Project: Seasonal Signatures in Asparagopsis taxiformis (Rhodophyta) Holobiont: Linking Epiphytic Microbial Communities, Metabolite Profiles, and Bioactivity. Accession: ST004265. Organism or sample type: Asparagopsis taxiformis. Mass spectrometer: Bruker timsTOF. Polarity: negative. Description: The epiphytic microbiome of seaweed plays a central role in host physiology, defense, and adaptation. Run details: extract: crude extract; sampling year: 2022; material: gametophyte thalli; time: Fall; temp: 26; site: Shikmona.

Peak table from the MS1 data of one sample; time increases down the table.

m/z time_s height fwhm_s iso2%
449.3305 498 3.2e3 7 -
253.2176 499 1.5e5 10 -
291.1968 502 2.1e4 7 -
456.2301 502 7.2e3 7 -
281.2487 503 1.2e4 16 -
303.2330 506 5.0e4 7 -
475.3457 506 3.2e3 7 -
241.2173 509 1.3e5 8 2
465.3123 510 2.0e4 21 -
525.3430 510 3.8e3 31 -
279.2330 513 7.3e4 7 -
353.3061 513 2.4e4 7 -
301.2175 513 6.0e3 17 -
433.3318 515 4.8e3 7 -
429.2473 518 5.2e3 63 -
431.3168 519 4.0e3 10 -
439.3064 521 1.4e4 10 -
271.2282 521 1.0e4 74 -
484.3054 521 7.6e3 6 -
477.3048 522 5.6e3 6 -
472.3465 524 1.7e4 6 -
267.2331 526 3.7e4 11 -
352.3223 526 2.4e4 7 -
412.3429 526 1.4e4 6 -
351.2907 526 1.3e4 7 -
534.3025 529 5.6e3 6 -
467.2314 529 4.4e3 81 -
341.2698 529 3.4e3 6 -
372.9631 530 6.7e3 5 -
305.2489 530 4.6e3 13 -
350.3066 530 4.1e3 15 -
428.3381 530 3.4e3 9 -
479.3196 532 7.2e3 5 -
695.4216 536 6.7e3 6 -
491.3205 536 3.0e3 16 -
255.2333 537 3.0e6 8 2
585.5286 537 3.2e4 8 13
323.2210 537 8.0e3 8 -
295.2261 537 6.9e3 8 -
561.4376 537 6.5e3 8 -
337.2363 537 5.8e3 8 -
729.6253 537 4.3e3 9 -
313.1924 537 4.0e3 8 -
373.2028 537 4.0e3 8 -
663.5043 537 3.9e3 8 -
590.4464 539 5.8e3 6 -
493.3358 542 4.1e3 7 -
602.4464 544 5.3e3 7 -
588.4305 547 8.0e3 7 -
301.2173 547 4.8e3 11 -
281.2489 549 6.9e5 9 2
691.3982 549 3.6e4 7 38
611.5440 549 1.2e4 9 -
349.2366 549 3.1e3 7 -
488.2573 549 3.1e3 24 -
655.4216 551 8.9e4 7 10
658.2774 551 1.7e4 21 -
672.2931 551 1.5e4 21 -
604.4615 551 1.2e4 7 -
737.4515 553 3.7e4 6 -
295.2646 553 1.8e4 11 -
496.2822 553 3.4e3 29 -
687.3120 554 1.6e4 34 -
516.2883 554 7.8e3 34 -
640.3031 554 5.7e3 28 -
607.4256 554 4.2e3 5 -
476.2759 554 4.0e3 31 -
676.2783 554 3.6e3 35 48
700.3242 556 3.9e4 31 6
695.3118 556 1.7e4 5 -
763.4671 556 6.2e3 7 -
681.2967 556 5.9e3 5 -
977.6414 556 5.5e3 26 -
572.4353 558 2.3e4 9 18
469.2871 558 3.9e3 52 -
307.2645 562 9.6e3 11 -
407.2655 563 1.1e5 61 -
577.4148 563 5.0e3 12 -
468.2890 565 9.5e3 64 -
839.4978 565 8.4e3 6 -
269.2489 566 1.1e5 19 -
443.2421 566 5.6e4 55 44
409.2650 568 1.2e4 63 -
586.4509 568 3.6e3 6 -
467.2867 569 3.0e4 57 -
453.2709 569 2.4e4 38 12
591.4297 571 2.0e4 8 -
479.3739 571 7.5e3 7 -
165.0406 573 3.3e3 12 -
765.4816 574 7.6e5 7 14
239.0599 574 9.3e3 12 -
297.2793 574 3.0e3 9 -
721.5003 576 3.9e3 8 -
791.4975 578 2.6e4 6 -
575.4345 578 5.8e3 6 -
600.4661 580 1.6e4 7 -
839.5880 580 1.1e4 24 19
567.3902 580 1.0e4 11 -
242.1764 580 9.3e3 13 -
157.1234 580 6.5e3 11 -
841.5123 580 3.9e3 7 -
295.2642 582 1.7e5 11 2
658.2768 582 3.1e4 13 6
672.2925 582 2.0e4 13 -
651.4941 582 3.7e3 9 -
625.5585 582 3.5e3 11 -
616.4615 584 1.3e4 7 -
223.0284 584 8.9e3 9 -
720.2942 584 5.3e3 16 -
825.5718 584 5.1e3 18 -
605.4454 584 4.4e3 11 -
328.2856 584 3.7e3 16 -
815.5430 584 3.4e3 24 51
779.4974 586 7.7e3 5 -
369.3013 586 5.5e3 10 -
441.2627 586 4.9e3 63 -
575.4358 590 8.1e3 7 -
283.2644 594 1.2e6 9 2
613.5597 594 3.0e4 7 13
417.3225 594 1.8e4 11 -
757.6561 594 6.4e3 7 -
789.5729 596 7.8e3 22 -
793.5137 598 7.7e4 7 15
658.2773 598 4.5e4 11 5
488.2568 598 4.8e3 11 -
612.2715 598 4.1e3 11 -
672.2929 600 2.4e4 11 -
391.0213 600 3.1e3 17 -
309.2803 602 3.4e4 9 -
377.2951 602 5.9e3 71 -
775.5571 602 3.8e3 26 -
686.3083 604 6.9e4 21 6
332.2964 604 4.0e3 17 -
814.6403 604 3.5e3 37 -
874.6614 604 3.1e3 58 -
832.3229 605 3.3e3 46 -
860.6472 605 3.1e3 30 -
509.2614 607 5.8e3 113 -
351.2030 607 4.4e3 64 -
818.3078 607 3.1e3 33 -
451.2930 609 1.5e4 92 -
313.0790 609 5.4e3 8 -
239.0601 609 4.1e3 17 -
555.2667 609 4.0e3 39 -
519.3906 611 4.1e5 92 13
886.6616 611 5.1e4 24 18
579.3574 611 3.5e4 86 19
832.6774 611 6.0e3 87 -
575.4705 611 5.8e3 8 -
900.6773 613 5.9e4 26 17
840.6562 613 5.4e4 26 16
876.6326 613 3.2e4 39 45
663.4879 613 7.7e3 93 -
723.4544 613 4.8e3 87 37
405.2861 615 7.3e3 96 -
525.3106 615 4.0e3 84 -
335.2954 615 3.2e3 7 -
375.2936 617 9.0e4 71 -
449.2944 617 5.4e4 102 -
311.2949 617 5.6e3 9 -
607.4578 618 1.3e4 20 11
720.2937 618 7.1e3 9 -
328.2859 618 5.9e3 9 -
112.9857 620 2.0e4 111 -
326.2704 620 7.1e3 15 -
407.3533 620 5.8e3 7 -
655.4216 622 2.2e4 11 11
915.5982 622 1.1e4 15 24
621.4746 622 8.3e3 28 -
821.5442 624 4.7e3 13 -
323.2960 626 1.1e4 15 -
297.2803 628 1.7e4 9 -
391.3109 628 1.4e4 72 -
661.5045 630 4.3e3 28 -
699.4217 631 3.9e3 6 -
564.4630 631 3.3e3 19 -
585.3602 631 3.0e3 66 -
389.3092 633 2.2e5 70 -
329.2883 633 1.5e5 35 6
675.5204 633 6.5e3 24 -
365.2648 633 5.0e3 32 -
419.1517 633 4.9e3 33 -
509.3618 635 2.0e5 57 41
677.5494 635 6.0e4 56 55
653.4589 635 2.1e4 53 52
815.5877 635 9.7e3 17 18
569.3289 635 7.6e3 21 46
705.5822 635 6.4e3 55 41
801.5723 635 6.3e3 17 -
647.3061 635 3.8e3 57 -
1077.7272 635 3.1e3 13 -
718.3146 637 1.3e6 17 5
704.2990 637 6.4e5 17 5
312.2910 637 3.2e5 17 2
694.2703 637 1.2e5 15 34
423.0274 637 6.6e4 19 -
443.2440 637 4.2e4 13 25
587.3393 637 4.1e4 59 50
578.2688 637 6.5e3 15 -
821.6458 637 6.3e3 55 64
